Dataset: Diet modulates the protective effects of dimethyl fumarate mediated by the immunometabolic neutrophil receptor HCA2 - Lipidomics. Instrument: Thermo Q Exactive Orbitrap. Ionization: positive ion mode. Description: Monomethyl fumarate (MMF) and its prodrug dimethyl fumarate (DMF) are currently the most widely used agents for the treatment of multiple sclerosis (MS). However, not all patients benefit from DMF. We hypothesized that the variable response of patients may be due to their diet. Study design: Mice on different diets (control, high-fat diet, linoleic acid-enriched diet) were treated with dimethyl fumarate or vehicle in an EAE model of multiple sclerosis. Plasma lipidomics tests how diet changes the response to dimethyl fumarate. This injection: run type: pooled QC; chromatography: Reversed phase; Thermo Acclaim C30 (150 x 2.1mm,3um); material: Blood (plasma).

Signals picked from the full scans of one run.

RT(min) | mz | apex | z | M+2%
23.10 | 1099.0427 | 1.7e6 | 1 | 32
23.10 | 1125.0579 | 1.5e6 | 1 | 34
23.10 | 1103.9977 | 6.9e5 | 1 | 28
23.10 | 1130.0129 | 6.9e5 | 1 | 31
23.12 | 1047.0111 | 8.2e5 | 1 | 27
23.12 | 955.9072 | 4.7e5 | 1 | 25
23.12 | 950.9527 | 4.1e5 | 1 | 20
23.12 | 1051.9662 | 3.5e5 | 1 | 26
23.12 | 677.6846 | 3.5e5 | 1 | 14
23.15 | 1151.0733 | 2.9e5 | 1 | -
23.18 | 1020.9956 | 4.5e5 | 1 | 26
23.23 | 1087.0429 | 4.4e5 | 1 | 30
23.26 | 1113.0587 | 3.5e5 | 1 | 36
23.36 | 1127.0740 | 9.0e5 | 1 | 34
23.36 | 1132.0290 | 4.4e5 | 1 | 33
23.38 | 1101.0583 | 1.2e6 | 1 | 32
23.38 | 1106.0134 | 5.3e5 | 1 | 29
23.41 | 1153.0891 | 3.8e5 | 1 | 37
23.46 | 1075.0423 | 3.4e5 | 1 | 26
23.74 | 1155.1044 | 2.6e5 | 1 | 38
23.76 | 1129.0890 | 3.7e5 | 1 | 31
24.49 | 876.8018 | 2.5e6 | 1 | 22
24.49 | 874.7868 | 2.2e6 | 1 | -
24.49 | 695.5749 | 2.1e6 | 1 | 16
24.49 | 369.3517 | 2.0e6 | 1 | 4
24.49 | 902.8181 | 1.4e6 | 1 | -
24.49 | 900.8024 | 1.3e6 | 1 | -
24.49 | 690.6198 | 1.3e6 | 1 | 14
24.49 | 898.7876 | 1.0e6 | 1 | -
24.49 | 671.5749 | 1.0e6 | 1 | 17
24.49 | 872.7719 | 9.1e5 | 1 | -
24.49 | 848.7713 | 8.2e5 | 1 | -
24.49 | 881.7582 | 7.9e5 | 1 | 20
24.49 | 879.7427 | 6.9e5 | 1 | -
24.49 | 666.6194 | 6.8e5 | 1 | 16
24.49 | 850.7861 | 6.4e5 | 1 | 19
24.49 | 896.7698 | 4.9e5 | 1 | -
24.49 | 577.5196 | 4.7e5 | 1 | -
24.49 | 907.7743 | 4.5e5 | 1 | -
24.49 | 905.7584 | 4.4e5 | 1 | -
24.49 | 926.8194 | 3.5e5 | - | -
24.49 | 903.7442 | 3.5e5 | 1 | -
24.49 | 829.7988 | 3.4e5 | 1 | -
24.49 | 603.5345 | 3.2e5 | 1 | -
24.49 | 877.7294 | 3.0e5 | 1 | -
24.49 | 853.7272 | 2.9e5 | 1 | -
24.49 | 822.7555 | 2.9e5 | 1 | -
24.49 | 1346.1719 | 2.7e5 | - | -
24.49 | 1344.1604 | 2.6e5 | - | -
24.49 | 846.7559 | 2.5e5 | 1 | -
24.49 | 575.5030 | 2.5e5 | - | -
24.49 | 855.7424 | 2.5e5 | 1 | 20
24.49 | 928.8337 | 2.4e5 | 1 | -
25.27 | 690.6201 | 7.1e5 | 1 | 15
25.27 | 872.7723 | 2.5e5 | 1 | -
25.35 | 1501.4218 | 3.8e5 | 1 | 76
25.87 | 1529.4517 | 2.6e5 | 1 | 76
26.99 | 695.5749 | 5.3e5 | 1 | 16
27.49 | 695.5747 | 5.7e5 | 1 | 15
27.49 | 876.8020 | 4.4e5 | 1 | -
27.49 | 874.7873 | 3.4e5 | 1 | -
27.65 | 671.5745 | 3.4e5 | 1 | -
28.45 | 369.3505 | 2.9e6 | 1 | -
28.45 | 690.6174 | 2.0e6 | 1 | -
28.45 | 876.7997 | 1.3e6 | 1 | 24
28.45 | 695.5728 | 1.2e6 | 1 | -
28.45 | 874.7842 | 1.1e6 | 1 | -
28.45 | 666.6173 | 9.4e5 | - | -
28.45 | 902.8160 | 7.6e5 | 1 | -
28.45 | 900.8003 | 6.1e5 | 1 | -
28.45 | 898.7851 | 5.9e5 | 1 | -
28.45 | 671.5728 | 5.7e5 | - | -
28.45 | 872.7692 | 5.5e5 | - | -
28.45 | 848.7687 | 4.2e5 | 1 | -
28.45 | 881.7562 | 4.0e5 | 1 | 25
28.45 | 879.7397 | 3.4e5 | 1 | -
28.45 | 850.7840 | 3.3e5 | 1 | -
30.22 | 695.5746 | 3.3e5 | 1 | -
31.20 | 695.5738 | 2.7e5 | 1 | -
31.47 | 695.5735 | 3.3e5 | 1 | -
31.47 | 876.8002 | 2.7e5 | 1 | -
33.25 | 876.7991 | 8.4e5 | 1 | 22
33.25 | 695.5723 | 7.6e5 | - | -
33.25 | 874.7839 | 6.5e5 | 1 | -
33.25 | 369.3504 | 5.5e5 | - | -
33.25 | 902.8157 | 5.1e5 | 1 | -
33.25 | 900.8003 | 4.5e5 | 1 | -
33.25 | 898.7862 | 3.1e5 | - | -
33.25 | 881.7553 | 2.9e5 | 1 | -
33.25 | 879.7393 | 2.7e5 | - | -
33.25 | 872.7692 | 2.7e5 | - | -
33.25 | 848.7683 | 2.6e5 | - | -
34.17 | 521.5118 | 2.5e5 | - | -
36.40 | 492.4957 | 5.3e5 | - | -
36.40 | 520.5271 | 2.7e5 | 1 | -
36.43 | 464.4643 | 5.8e5 | - | -
36.47 | 524.5220 | 4.4e5 | - | -
36.47 | 636.6471 | 2.5e5 | 1 | -
36.58 | 552.5533 | 5.2e5 | - | -
36.60 | 580.5845 | 3.5e5 | - | -
